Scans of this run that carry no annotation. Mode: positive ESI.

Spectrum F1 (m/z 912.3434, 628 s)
m_z <- c(606.8455, 607.8542, 608.8604, 609.8666, 610.8732, 611.8783, 612.8837, 613.8875)
ab <- c(8, 86, 100, 89, 65, 47, 29, 13)

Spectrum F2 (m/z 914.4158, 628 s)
m_z <- c(608.8596, 609.8654, 610.8719, 611.8781, 612.8846, 613.8906, 614.8909, 911.3842)
ab <- c(12, 92, 100, 85, 55, 24, 4, 3)

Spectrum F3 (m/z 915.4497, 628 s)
m_z <- c(609.8663, 610.8710, 611.8776, 612.8837, 613.8911, 614.8943, 912.3804)
ab <- c(18, 100, 100, 79, 41, 6, 5)

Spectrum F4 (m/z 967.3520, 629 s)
m_z <- c(69.0475, 74.0984, 907.2996, 907.3350, 967.3481)
ab <- c(9, 2, 13, 33, 100)

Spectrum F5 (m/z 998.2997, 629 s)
m_z <- c(100.1136, 102.1289, 103.1330, 611.8557, 612.8874, 613.8931, 916.2558, 916.3096)
ab <- c(9, 100, 10, 5, 44, 25, 15, 6)

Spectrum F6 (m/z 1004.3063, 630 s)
m_z <- c(102.1285, 103.1325, 922.3021, 960.2806, 1004.2974)
ab <- c(9, 3, 100, 2, 79)

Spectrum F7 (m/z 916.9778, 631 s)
m_z <- c(610.8732, 611.8773, 612.8843, 613.8901, 614.8935)
ab <- c(3, 35, 100, 51, 5)

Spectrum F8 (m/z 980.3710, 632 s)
m_z <- c(88.1126, 291.2307, 429.0710, 692.5126, 920.2864, 920.5213, 921.2916, 921.3325, 922.2922, 944.7719, 944.7979, 963.6879, 963.7283, 980.3776)
ab <- c(12, 15, 4, 4, 24, 4, 66, 10, 100, 6, 9, 6, 66, 98)

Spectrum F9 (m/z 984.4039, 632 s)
m_z <- c(88.0742, 88.1136, 89.1143, 173.1512, 608.8284, 924.2869, 924.3060, 924.3427, 925.3036, 976.2068, 984.3965)
ab <- c(1, 14, 1, 1, 2, 1, 3, 3, 8, 1, 100)

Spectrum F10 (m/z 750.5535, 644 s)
m_z <- c(88.1127, 750.5567)
ab <- c(13, 100)

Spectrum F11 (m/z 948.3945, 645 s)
m_z <- c(611.8803, 612.8870, 613.8930, 614.9003, 642.9415, 643.9339, 644.9374, 645.9440, 646.9506, 646.9663, 948.3953)
ab <- c(9, 12, 4, 1, 1, 25, 20, 9, 1, 1, 100)

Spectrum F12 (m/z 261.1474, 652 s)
m_z <- c(98.9758, 99.9803, 99.9904, 140.0010, 141.0077, 141.0389, 142.0359, 158.9935, 160.0020, 160.0375, 201.0195, 201.0699, 215.1113, 219.0696)
ab <- c(100, 27, 12, 30, 14, 13, 10, 11, 32, 35, 31, 28, 13, 26)

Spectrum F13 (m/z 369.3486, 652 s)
m_z <- c(71.0874, 85.1014, 147.1160, 149.1257, 164.9544, 219.2096, 243.2114, 266.9778, 291.1365, 308.9863, 311.1248, 324.3214, 369.3515)
ab <- c(1, 1, 2, 4, 6, 1, 4, 23, 3, 6, 2, 2, 100)

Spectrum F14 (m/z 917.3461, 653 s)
m_z <- c(611.8728, 612.8881, 613.8910, 614.8965, 917.3458)
ab <- c(3, 65, 34, 4, 100)

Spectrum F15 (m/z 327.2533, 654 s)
m_z <- c(57.0725, 59.0646, 77.0389, 98.9842, 109.1025, 127.1107, 152.0642, 153.0679, 215.0255, 224.9751, 251.0437, 265.9896, 266.9868, 327.2526)
ab <- c(15, 3, 2, 3, 2, 13, 2, 3, 4, 21, 4, 2, 54, 100)

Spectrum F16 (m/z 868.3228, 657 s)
m_z <- c(579.5338, 580.5370, 581.5416)
ab <- c(51, 100, 2)

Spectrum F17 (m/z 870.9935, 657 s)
m_z <- c(579.5337, 580.5354, 581.5399, 582.5444, 583.5469)
ab <- c(9, 37, 74, 100, 62)

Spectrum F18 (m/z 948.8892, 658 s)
m_z <- c(100.1123, 579.5372, 580.5375, 635.4839, 636.4809, 678.4856, 888.7179, 888.7418, 906.7723, 945.7238, 948.8950)
ab <- c(11, 9, 23, 1, 1, 2, 2, 3, 1, 2, 100)

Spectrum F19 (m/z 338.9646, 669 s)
m_z <- c(98.9753, 158.9937, 159.0037, 180.9754, 180.9857, 214.9521, 219.0249, 220.9117, 232.9541, 253.9149, 256.9657, 274.9716, 297.9076, 338.9654)
ab <- c(12, 8, 7, 12, 5, 7, 22, 11, 6, 6, 81, 11, 9, 100)

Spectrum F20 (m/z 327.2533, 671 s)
m_z <- c(57.0716, 88.1136, 98.9866, 109.0995, 127.1113, 137.0233, 152.0585, 215.0284, 223.9861, 224.9760, 251.0458, 266.9881, 310.2326, 327.2526)
ab <- c(8, 2, 3, 3, 8, 2, 4, 4, 4, 24, 2, 48, 4, 100)

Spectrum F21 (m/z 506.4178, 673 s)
m_z <- c(88.1132, 102.1272, 116.1440)
ab <- c(13, 5, 100)

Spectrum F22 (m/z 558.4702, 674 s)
m_z <- c(59.0653, 88.1134, 327.2467, 355.2833, 355.2963, 369.2565, 369.2933, 369.3086, 383.3130, 397.3039, 475.0261, 523.4766, 541.3495, 541.4021)
ab <- c(4, 100, 4, 11, 15, 16, 14, 5, 18, 9, 4, 5, 4, 9)

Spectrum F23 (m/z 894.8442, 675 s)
m_z <- c(577.3586, 577.3856, 579.5286, 593.3809, 607.5651, 607.6065, 829.6492, 847.6707, 859.7064, 877.7043, 894.8444)
ab <- c(3, 1, 31, 1, 55, 2, 8, 6, 11, 5, 100)

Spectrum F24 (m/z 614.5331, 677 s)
m_z <- c(88.1133, 116.1418, 267.0012, 281.0160, 299.0228, 313.2721, 425.3667, 453.3942, 563.3422, 579.3641, 579.5354, 597.3857, 597.5419, 614.5279)
ab <- c(50, 4, 7, 10, 6, 7, 5, 8, 20, 13, 28, 16, 4, 100)

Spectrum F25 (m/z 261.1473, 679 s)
m_z <- c(97.9914, 98.9765, 99.9804, 140.0014, 140.9601, 141.0043, 142.0334, 158.9967, 159.0317, 159.9993, 160.0368, 201.0276, 201.0609, 201.0957)
ab <- c(9, 100, 20, 13, 7, 19, 10, 25, 19, 33, 15, 20, 10, 10)

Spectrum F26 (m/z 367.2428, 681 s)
m_z <- c(88.1134, 89.1163, 201.0474, 220.9669, 262.9870, 263.0162, 265.0269, 265.9855, 279.0868, 280.0939, 306.9497, 307.0133, 348.8556, 367.2452)
ab <- c(37, 15, 8, 29, 7, 48, 13, 13, 18, 26, 5, 5, 7, 100)

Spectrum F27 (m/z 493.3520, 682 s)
m_z <- c(102.1282, 103.1319, 327.2548, 349.2350, 476.2004, 493.3493)
ab <- c(100, 28, 3, 4, 2, 62)

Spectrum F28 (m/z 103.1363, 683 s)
m_z <- c(57.0689, 58.0644, 58.0775, 59.0724, 59.9948, 60.0821, 61.0869, 75.1020)
ab <- c(4, 5, 7, 14, 19, 100, 78, 18)

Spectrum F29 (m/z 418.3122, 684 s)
m_z <- c(71.0859, 88.1096, 95.0864, 155.1395, 201.1503, 229.1427, 229.1812, 257.1350, 257.1741, 257.2145, 313.2651, 383.2797, 383.3153, 401.3439)
ab <- c(3, 2, 2, 4, 5, 13, 29, 3, 8, 4, 3, 6, 100, 5)

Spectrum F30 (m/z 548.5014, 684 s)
m_z <- c(102.1292, 107.0504, 149.0603, 167.0701, 205.1195, 419.3523, 451.3586, 468.3818, 468.3929, 475.4165, 489.2553, 507.2546, 531.4119, 548.4959)
ab <- c(22, 25, 27, 22, 21, 100, 14, 16, 14, 61, 36, 18, 68, 58)

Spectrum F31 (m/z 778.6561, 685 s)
m_z <- c(221.0470, 237.0450, 239.0580, 473.3300, 479.2987, 489.3260, 491.3352, 718.4702, 725.6066, 731.5749, 743.6192, 760.6447, 761.6356, 778.6594)
ab <- c(13, 9, 3, 16, 4, 8, 18, 4, 4, 6, 100, 4, 18, 73)

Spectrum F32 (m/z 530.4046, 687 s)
m_z <- c(88.1128, 123.1206, 127.1066, 204.9865, 327.2555, 341.2376, 341.2760, 355.2821, 355.2994, 369.2687, 369.3085, 369.3165, 413.2684, 495.4267)
ab <- c(7, 4, 5, 11, 37, 24, 19, 60, 12, 100, 9, 4, 6, 6)

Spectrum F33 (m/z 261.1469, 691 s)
m_z <- c(98.9757, 99.9782, 140.0012, 141.0028, 142.0352, 157.0322, 158.9977, 159.0283, 159.9992, 177.0071, 201.0323, 201.0609, 219.0527, 242.9545)
ab <- c(100, 34, 24, 13, 16, 12, 22, 21, 28, 13, 11, 18, 19, 13)

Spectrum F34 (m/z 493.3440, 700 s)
m_z <- c(60.0832, 102.1284, 103.1318, 327.2532, 349.2382, 493.3496)
ab <- c(2, 100, 26, 5, 4, 62)

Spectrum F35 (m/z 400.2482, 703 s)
m_z <- c(88.1128, 102.1298, 198.9995, 220.9097, 235.9002, 256.9575, 257.9756, 280.9384, 316.9571, 338.9733, 339.8951, 339.9697, 358.0592, 400.2482)
ab <- c(100, 9, 4, 4, 3, 4, 6, 3, 4, 4, 8, 22, 5, 25)

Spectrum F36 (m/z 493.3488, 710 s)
m_z <- c(60.0831, 102.1285, 103.1317, 327.2535, 349.2364, 493.3487)
ab <- c(2, 100, 26, 5, 4, 59)

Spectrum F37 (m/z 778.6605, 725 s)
m_z <- c(221.0474, 237.0423, 461.2929, 473.3277, 479.2988, 489.3200, 491.3369, 507.3339, 725.6091, 731.5801, 743.6194, 760.6490, 761.6322, 778.6564)
ab <- c(11, 9, 6, 15, 4, 4, 19, 5, 6, 6, 100, 3, 28, 84)

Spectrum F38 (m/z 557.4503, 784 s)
m_z <- c(59.0632, 167.0791, 167.1547, 413.2677, 479.2483, 497.2581, 540.1771, 540.4127, 557.4495)
ab <- c(37, 2, 3, 7, 6, 2, 1, 3, 100)

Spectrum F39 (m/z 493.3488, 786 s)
m_z <- c(60.0831, 102.1284, 103.1316, 327.2537, 349.2361, 493.3492)
ab <- c(2, 100, 26, 4, 4, 63)

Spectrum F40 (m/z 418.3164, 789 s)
m_z <- c(155.1426, 201.1471, 229.1426, 229.1796, 257.1742, 257.2115, 383.3151, 401.3351, 418.3226)
ab <- c(5, 5, 10, 31, 10, 5, 100, 5, 16)

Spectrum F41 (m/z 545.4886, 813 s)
m_z <- c(57.0724, 127.1116, 155.1427, 156.1462, 327.2531, 328.2553, 355.2838, 356.2872, 383.3146, 384.3183)
ab <- c(2, 4, 6, 2, 5, 8, 51, 100, 28, 73)

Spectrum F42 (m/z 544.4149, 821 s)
m_z <- c(127.1118, 155.1425, 327.2519, 355.2835, 383.3146)
ab <- c(4, 6, 8, 100, 66)

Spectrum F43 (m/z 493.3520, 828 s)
m_z <- c(102.1283, 103.1315, 327.2519, 349.2346, 493.3492)
ab <- c(100, 27, 5, 4, 69)

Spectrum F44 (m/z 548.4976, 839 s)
m_z <- c(102.1286, 107.0493, 149.0600, 163.1115, 167.0694, 317.1054, 335.1169, 419.3504, 468.3894, 475.4140, 489.2466, 531.4060, 531.4769, 548.4987)
ab <- c(8, 18, 47, 7, 21, 7, 4, 89, 11, 100, 17, 35, 16, 79)

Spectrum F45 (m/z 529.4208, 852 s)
m_z <- c(59.0640, 102.1292, 139.1224, 235.1781, 381.0262, 413.2514, 413.2733, 425.0252, 446.9767, 469.0147, 469.2076, 470.3452, 512.2773, 529.4200)
ab <- c(61, 20, 19, 11, 13, 8, 13, 17, 14, 9, 35, 7, 7, 100)

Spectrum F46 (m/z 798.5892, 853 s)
m_z <- c(149.0230, 167.0324, 261.1462, 279.1566, 391.2836, 408.3063, 738.4053, 738.4479, 798.5849)
ab <- c(18, 7, 4, 9, 100, 2, 3, 2, 10)

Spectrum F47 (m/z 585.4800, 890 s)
m_z <- c(59.0634, 195.1868, 413.2676, 459.2362, 463.0619, 466.4087, 498.2813, 499.1922, 505.2015, 508.3273, 508.3644, 525.0932, 541.2273, 585.4805)
ab <- c(26, 3, 5, 3, 3, 3, 3, 7, 3, 3, 5, 4, 3, 100)

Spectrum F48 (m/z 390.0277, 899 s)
m_z <- c(149.0227, 155.1445, 201.1488, 229.1450, 229.1802, 264.0264, 271.9397, 276.8961, 294.9124, 303.9686, 346.0179, 355.0697, 355.2835, 373.3106)
ab <- c(4, 5, 24, 4, 21, 10, 8, 7, 11, 8, 10, 7, 100, 8)

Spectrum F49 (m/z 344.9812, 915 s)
m_z <- c(104.9925, 138.9669, 165.0069, 180.9770, 181.0145, 199.0257, 225.0036, 241.0729, 262.9810, 284.9272, 327.2483, 328.0811, 344.9842)
ab <- c(23, 4, 2, 7, 23, 20, 2, 3, 100, 3, 2, 28, 84)

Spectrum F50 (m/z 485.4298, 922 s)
m_z <- c(59.0633, 88.1130, 102.1314, 266.9813, 380.9902, 424.9853, 468.3659, 485.4315)
ab <- c(41, 7, 1, 4, 19, 43, 9, 100)

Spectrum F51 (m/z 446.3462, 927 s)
m_z <- c(102.1280, 201.1479, 229.1788, 257.1737, 257.2101, 271.1908, 285.1683, 285.2079, 327.2530, 359.9874, 405.3116, 411.3468, 429.3768, 446.3445)
ab <- c(6, 7, 8, 15, 8, 7, 32, 7, 29, 6, 19, 100, 8, 24)

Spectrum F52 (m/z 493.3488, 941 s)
m_z <- c(60.0829, 102.1283, 103.1318, 327.2536, 349.2334, 493.3492)
ab <- c(2, 100, 26, 5, 5, 77)

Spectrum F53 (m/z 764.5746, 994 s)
m_z <- c(102.1278, 413.2690, 579.5347, 764.5656)
ab <- c(11, 1, 45, 100)

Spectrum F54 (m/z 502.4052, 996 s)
m_z <- c(88.1132, 95.0876, 127.1107, 229.1796, 313.1994, 313.2389, 313.2733, 327.2529, 341.2318, 341.2685, 355.2834, 467.4074, 485.2968, 485.3475)
ab <- c(53, 5, 11, 5, 11, 21, 12, 88, 100, 72, 28, 58, 6, 19)

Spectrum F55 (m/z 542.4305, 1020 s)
m_z <- c(222.9928, 225.0054, 235.0267, 241.0036, 243.0140, 253.0371, 353.2613, 355.2864, 381.2993, 495.3000, 507.3334, 525.3445, 525.4022, 542.4271)
ab <- c(6, 15, 6, 8, 7, 9, 6, 4, 11, 13, 56, 16, 29, 100)

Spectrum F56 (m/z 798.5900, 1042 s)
m_z <- c(149.0229, 167.0331, 261.1462, 279.1577, 391.2834, 408.3102, 798.5901)
ab <- c(17, 6, 4, 9, 100, 3, 11)

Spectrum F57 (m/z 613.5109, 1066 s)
m_z <- c(59.0630, 553.1796, 613.5147)
ab <- c(24, 2, 100)

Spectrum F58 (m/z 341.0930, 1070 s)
m_z <- c(152.0587, 158.9045, 164.9529, 165.0717, 218.9602, 229.0443, 236.9303, 247.0530, 280.9056, 283.8920, 296.8649, 296.9500, 313.9384, 341.0922)
ab <- c(4, 10, 4, 5, 5, 5, 4, 7, 7, 7, 4, 5, 9, 100)

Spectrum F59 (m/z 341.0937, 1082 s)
m_z <- c(152.0617, 158.9044, 158.9956, 165.0739, 167.0850, 172.9376, 210.8676, 214.9533, 219.0140, 228.0948, 229.0533, 265.0498, 296.9552, 341.0925)
ab <- c(7, 6, 4, 4, 6, 7, 4, 4, 19, 9, 13, 6, 10, 100)

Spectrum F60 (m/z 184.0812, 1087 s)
m_z <- c(82.9986, 101.0089, 111.0018, 119.0160, 124.0247, 124.0409, 125.0738, 125.1172, 142.0363, 143.0169, 143.0312, 143.0546, 167.0693, 184.0812)
ab <- c(68, 100, 8, 16, 61, 9, 4, 6, 5, 5, 6, 39, 5, 14)

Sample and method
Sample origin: Homo sapiens
Material: vitreous body
Clinical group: epiretinal membrane
Method: positive mode
Data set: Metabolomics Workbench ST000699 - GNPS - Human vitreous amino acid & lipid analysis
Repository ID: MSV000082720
